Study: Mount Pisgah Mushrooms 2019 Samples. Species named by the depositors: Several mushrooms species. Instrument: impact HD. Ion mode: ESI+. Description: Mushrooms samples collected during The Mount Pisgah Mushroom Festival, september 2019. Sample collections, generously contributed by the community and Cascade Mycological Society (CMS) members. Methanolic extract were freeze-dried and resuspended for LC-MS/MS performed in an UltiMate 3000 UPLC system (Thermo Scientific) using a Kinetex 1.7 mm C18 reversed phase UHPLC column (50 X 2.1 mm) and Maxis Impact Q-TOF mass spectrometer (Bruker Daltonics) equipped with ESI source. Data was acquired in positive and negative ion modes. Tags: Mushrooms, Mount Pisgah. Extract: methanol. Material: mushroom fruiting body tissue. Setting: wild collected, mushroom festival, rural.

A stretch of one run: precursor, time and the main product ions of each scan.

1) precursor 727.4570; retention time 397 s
strong (>30%): 409.229
medium (5-30%): 727.450 685.439 672.456 631.489 629.479 411.237 410.232
weak (<5%): 725.440 231.069 114.112

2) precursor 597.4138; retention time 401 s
strong (>30%): 597.411
medium (5-30%): 318.161 317.162
weak (<5%): 347.184 337.260 289.161 149.112

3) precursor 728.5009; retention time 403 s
strong (>30%): 728.499
medium (5-30%): 685.437 629.479 611.455 589.479 575.504 554.514 537.487 536.497 505.320 491.368 437.196 425.226 409.226 403.183 157.081
weak (<5%): 427.245

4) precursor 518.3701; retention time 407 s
strong (>30%): 417.247 362.190 361.185
medium (5-30%): 518.376 474.318 473.309 418.253 363.191 305.119 249.055
weak (<5%): 146.886

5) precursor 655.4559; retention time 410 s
strong (>30%): 655.457
medium (5-30%): 653.453 320.183 319.179

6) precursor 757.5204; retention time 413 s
strong (>30%): 757.519
medium (5-30%): 600.509 599.500 575.502
weak (<5%): 657.462 602.522 577.520 291.124

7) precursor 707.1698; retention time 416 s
strong (>30%): 707.171
medium (5-30%): 705.533 607.393 361.020 357.058 356.057 355.059 223.048
weak (<5%): 663.459 613.475 551.336 431.079 429.086 360.023 359.023 358.065 301.052 73.017

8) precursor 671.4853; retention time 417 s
strong (>30%): 671.488
medium (5-30%): 669.500 669.373 576.506 575.500 391.239 342.762 245.134 95.058 81.043
weak (<5%): 581.667 335.211

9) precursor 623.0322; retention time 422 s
strong (>30%): 623.031 540.003 477.988
medium (5-30%): 558.014 541.011 475.992 455.985 415.966 413.971 393.964 331.945 289.930 287.936
weak (<5%): 478.984 373.956 353.948 333.939 291.927

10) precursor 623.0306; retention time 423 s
strong (>30%): 623.031 540.005 477.985
medium (5-30%): 621.428 559.022 558.012 541.006 475.989 455.981 415.968 413.971 393.961 351.952 331.943
weak (<5%): 416.960 353.951 290.916 289.933

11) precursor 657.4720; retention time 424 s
strong (>30%): 657.469
medium (5-30%): 375.206 319.177
weak (<5%): 655.510 629.478 320.190

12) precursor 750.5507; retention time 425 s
strong (>30%): 750.552

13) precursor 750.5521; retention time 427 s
strong (>30%): 750.551
weak (<5%): 496.322

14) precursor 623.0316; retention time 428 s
strong (>30%): 623.032 540.004 477.984
medium (5-30%): 621.416 558.015 541.006 475.986 455.982 415.965 413.971 393.964 351.954
weak (<5%): 559.018 478.975 457.984 395.959 373.962 331.943

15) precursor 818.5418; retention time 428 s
strong (>30%): 816.562 816.063 815.564 750.554
medium (5-30%): 815.061 752.547 751.552 119.065

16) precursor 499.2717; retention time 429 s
strong (>30%): 499.271
weak (<5%): 497.372 497.273 123.024

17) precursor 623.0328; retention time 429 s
strong (>30%): 623.032 540.004
medium (5-30%): 558.015 541.014 477.984 475.990 455.982 415.966 413.970 393.969 351.951 331.947
weak (<5%): 478.988 457.979 395.958 352.935 289.934 269.926

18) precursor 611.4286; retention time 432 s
strong (>30%): 611.430
medium (5-30%): 583.427 332.185 331.180 281.278 277.171
weak (<5%): 349.173 282.264 80.920

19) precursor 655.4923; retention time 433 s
strong (>30%): 655.491
medium (5-30%): 119.062
weak (<5%): 653.482 607.278 337.268 184.872 109.076

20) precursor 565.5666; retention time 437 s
strong (>30%): 327.327 310.300 299.295 282.267
medium (5-30%): 565.564 328.331 311.304 309.315 283.272 281.284 123.020
weak (<5%): 563.389 347.140 312.307 284.797 284.274 123.055 117.069

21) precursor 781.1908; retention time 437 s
strong (>30%): 781.196
medium (5-30%): 373.091 371.093 361.018 360.022 359.018 358.058 357.058 356.064 355.062 299.051 284.995 283.034 225.035 223.050
weak (<5%): 431.080 430.080 342.007

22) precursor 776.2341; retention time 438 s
strong (>30%): 371.090 359.023 356.062 355.061 299.049 223.048
medium (5-30%): 430.085 429.084 372.093 360.020 357.061 341.008 300.052 297.072 284.996 281.040 225.030 149.023

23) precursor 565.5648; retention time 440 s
strong (>30%): 327.327 310.300 282.268
medium (5-30%): 565.560 328.331 311.302 309.317 299.294 283.270 281.282
weak (<5%): 312.308 300.297 284.277 251.114 95.055

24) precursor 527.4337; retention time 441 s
strong (>30%): 527.435
medium (5-30%): 525.274 381.179 191.011 176.048

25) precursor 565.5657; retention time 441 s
strong (>30%): 310.300 282.268
medium (5-30%): 565.565 327.328 311.303 309.315 300.299 299.295 283.271 281.284
weak (<5%): 563.372 562.366 547.546 328.332 312.302 284.271 237.096

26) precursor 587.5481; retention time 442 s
strong (>30%): 587.547
weak (<5%): 585.495 585.303 331.173 285.118 140.880

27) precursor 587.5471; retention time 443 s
strong (>30%): 587.547
weak (<5%): 332.181 331.177 255.107 251.112 191.994 179.093

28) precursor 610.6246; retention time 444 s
strong (>30%): 565.565 310.299 299.294 282.268
medium (5-30%): 607.307 566.570 331.182 328.328 327.326 311.301 309.315 291.187 283.271 281.282 277.209 277.166 259.157 221.138

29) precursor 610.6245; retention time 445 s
strong (>30%): 565.565 331.181 327.329 310.300 299.296 282.268
medium (5-30%): 567.573 566.565 335.318 311.303 309.316 283.265 281.283 277.167 221.134 179.084 176.049

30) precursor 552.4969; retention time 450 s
strong (>30%): 262.240
medium (5-30%): 550.625 280.252 263.243 250.240 233.211
weak (<5%): 534.484 517.487 516.475 281.254 272.247 262.178 251.243 245.210 121.077 107.062 95.059 93.045

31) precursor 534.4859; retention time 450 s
strong (>30%): 262.239
medium (5-30%): 531.463 531.378 309.088 283.270 282.267 281.248 280.255 263.240 251.241 250.240 133.077 125.071 119.062 95.057

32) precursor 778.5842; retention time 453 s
strong (>30%): 778.585
weak (<5%): 598.517

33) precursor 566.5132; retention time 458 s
strong (>30%): 276.256
medium (5-30%): 548.502 368.306 310.300 294.268 282.269 277.260 272.246 259.230 147.095
weak (<5%): 530.489 350.297 273.248 260.235 247.225 135.094 108.057 97.074

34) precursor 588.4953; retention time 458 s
strong (>30%): 588.495
weak (<5%): 365.097 123.058

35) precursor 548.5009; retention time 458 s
strong (>30%): 276.255
medium (5-30%): 530.487 350.296 294.267 277.259 272.246 259.229 149.103 135.094 96.055 79.027
weak (<5%): 545.401 531.493 338.293 147.096 133.078 119.063 93.046

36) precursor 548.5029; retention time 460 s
strong (>30%): 276.256
medium (5-30%): 530.497 350.297 338.294 294.268 277.261 272.245 259.230 122.072 96.054
weak (<5%): 368.306 273.245 264.255 254.235 147.098 97.078 86.035 69.040

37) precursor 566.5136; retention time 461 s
strong (>30%): 276.258
medium (5-30%): 531.495 368.307 310.299 294.270 282.267 277.259 272.245 259.230 135.095 107.062 91.029
weak (<5%): 530.488 299.297 283.271 161.110 133.078 108.056

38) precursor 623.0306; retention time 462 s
strong (>30%): 623.033 540.001 477.986
medium (5-30%): 558.017 541.012 475.991 455.981 416.945 415.962 413.971 393.963 353.951 351.954 329.947
weak (<5%): 395.965 331.943 291.924 289.996

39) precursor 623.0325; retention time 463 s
strong (>30%): 623.030 540.004
medium (5-30%): 621.425 558.013 541.000 477.987 475.994 455.982 415.967 413.974 393.965 331.945 290.915 289.930
weak (<5%): 496.000 457.973 352.932 274.920

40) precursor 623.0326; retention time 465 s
strong (>30%): 623.033 558.017 540.007
medium (5-30%): 621.421 541.005 477.987 475.986 457.978 455.981 415.967 413.971 393.969 349.957 331.943 291.931 289.934 204.954 125.967

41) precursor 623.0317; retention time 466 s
strong (>30%): 623.031 540.005 477.987
medium (5-30%): 621.416 558.012 541.006 475.990 457.985 455.984 415.969 413.972 393.964 351.950 331.942 290.917 289.934
weak (<5%): 559.031 353.945

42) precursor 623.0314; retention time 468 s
strong (>30%): 623.033 558.013 540.004 477.985
medium (5-30%): 621.419 541.008 475.989 457.979 455.979 415.967 413.968 411.972 393.964 353.949 351.950 289.929 287.936 125.968

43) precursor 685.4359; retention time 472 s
strong (>30%): 685.437
medium (5-30%): 683.451 339.135

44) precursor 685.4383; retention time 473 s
strong (>30%): 685.437
medium (5-30%): 685.612 685.565 685.351

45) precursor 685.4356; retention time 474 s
strong (>30%): 685.437
medium (5-30%): 123.017
weak (<5%): 683.376

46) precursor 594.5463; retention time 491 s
strong (>30%): 276.256
medium (5-30%): 558.518 396.335 300.282 294.267 277.260 259.226 147.096 97.072
weak (<5%): 559.520 311.297 265.260 133.076 107.058

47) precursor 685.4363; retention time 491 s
strong (>30%): 685.440 617.531 616.529
medium (5-30%): 683.444 618.536 614.482

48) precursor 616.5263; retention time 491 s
strong (>30%): 616.525
medium (5-30%): 614.486
weak (<5%): 613.550 613.485 539.992 475.992

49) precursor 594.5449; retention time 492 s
strong (>30%): 276.256
medium (5-30%): 558.525 396.341 366.326 300.276 294.266 277.259 259.227 119.063 79.026
weak (<5%): 576.539 559.533 282.265 247.231 147.095 109.076 97.075 94.040

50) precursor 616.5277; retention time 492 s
strong (>30%): 616.527
weak (<5%): 558.021 477.991

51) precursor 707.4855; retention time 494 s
strong (>30%): 640.501 639.495
medium (5-30%): 664.463 663.453 608.394 607.393 552.338 551.326 496.268 495.264
weak (<5%): 641.502 90.950

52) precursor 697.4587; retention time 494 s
strong (>30%): 640.500 639.497 80.920
medium (5-30%): 695.475 694.471 641.492 597.477 197.078 82.918

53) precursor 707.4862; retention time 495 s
strong (>30%): 639.497
medium (5-30%): 663.460 641.500 640.502 607.388 551.336 495.262
weak (<5%): 664.455 642.500 608.393 552.323 496.269 325.203

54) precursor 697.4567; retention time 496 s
strong (>30%): 640.502 639.498
medium (5-30%): 697.447 642.507 641.500 598.498 597.482 576.504 575.506 82.917 80.920

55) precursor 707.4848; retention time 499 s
strong (>30%): 640.498 639.496
medium (5-30%): 664.463 663.450 641.503 608.396 607.386 552.331 551.329 496.263 495.262 337.267
weak (<5%): 303.221 90.950

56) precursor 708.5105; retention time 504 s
strong (>30%): 663.453 608.395 607.392 552.328 551.328 495.262
medium (5-30%): 665.455 664.458 609.399 553.337 496.264 439.200
weak (<5%): 447.284

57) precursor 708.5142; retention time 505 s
strong (>30%): 664.457 663.455 608.395 607.391 552.331 551.326 495.262
medium (5-30%): 665.464 609.396 553.333 496.267 439.200
weak (<5%): 708.516 666.464 554.335 497.268 440.203 383.132

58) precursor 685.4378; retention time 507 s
strong (>30%): 685.438
weak (<5%): 685.594

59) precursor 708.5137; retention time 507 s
strong (>30%): 664.456 663.453 608.395 607.391 551.327 495.264
medium (5-30%): 665.460 609.399 553.338 552.331 496.267 439.200
weak (<5%): 666.470 610.403 497.269 440.205 383.136

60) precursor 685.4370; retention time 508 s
strong (>30%): 685.437

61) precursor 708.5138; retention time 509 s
strong (>30%): 664.458 663.455 608.393 607.391 552.331 551.326 495.263
medium (5-30%): 665.461 609.395 553.332 496.266 439.199
weak (<5%): 708.516 610.398 497.266 440.201 383.134

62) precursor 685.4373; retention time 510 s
strong (>30%): 685.437

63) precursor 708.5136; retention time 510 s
strong (>30%): 664.458 663.455 608.394 607.391 552.331 551.327 495.263
medium (5-30%): 665.463 609.396 553.335 496.267 440.202 439.198
weak (<5%): 708.515 666.462 497.267 383.139 363.164

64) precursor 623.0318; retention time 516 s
strong (>30%): 623.028 540.005
medium (5-30%): 621.416 563.567 558.013 541.002 478.981 477.986 475.986 455.988 415.970 414.967 393.960 351.953 334.921 333.940 331.945

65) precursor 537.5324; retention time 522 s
strong (>30%): 282.268
medium (5-30%): 299.294 283.271 281.283
weak (<5%): 537.532 499.269 310.293 300.296 284.277 256.243

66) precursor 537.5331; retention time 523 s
strong (>30%): 282.267
medium (5-30%): 299.296 283.269 281.283
weak (<5%): 537.535 310.301 300.298 284.273 262.236 254.237

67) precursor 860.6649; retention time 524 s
strong (>30%): 860.663
weak (<5%): 860.783

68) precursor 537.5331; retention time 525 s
strong (>30%): 282.267
medium (5-30%): 537.534 299.294 283.269 281.283
weak (<5%): 535.335 499.271 497.269 310.301 300.298 284.275 264.251 262.242

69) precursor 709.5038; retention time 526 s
strong (>30%): 642.514 641.513 551.325
medium (5-30%): 664.465 663.453 643.512 608.394 607.389 552.335 496.266 495.260 439.199
weak (<5%): 707.481 707.151 706.485 609.399 383.138

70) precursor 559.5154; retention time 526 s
strong (>30%): 559.515
weak (<5%): 559.426 559.373

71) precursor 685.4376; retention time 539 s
strong (>30%): 685.434
weak (<5%): 683.646 683.444 123.097

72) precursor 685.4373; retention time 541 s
strong (>30%): 685.436
weak (<5%): 683.625 683.584 683.323 226.933

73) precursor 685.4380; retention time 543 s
strong (>30%): 685.436
medium (5-30%): 683.636
weak (<5%): 683.431 683.365 218.903 162.033

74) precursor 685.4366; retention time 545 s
strong (>30%): 685.438
medium (5-30%): 684.631
weak (<5%): 685.362
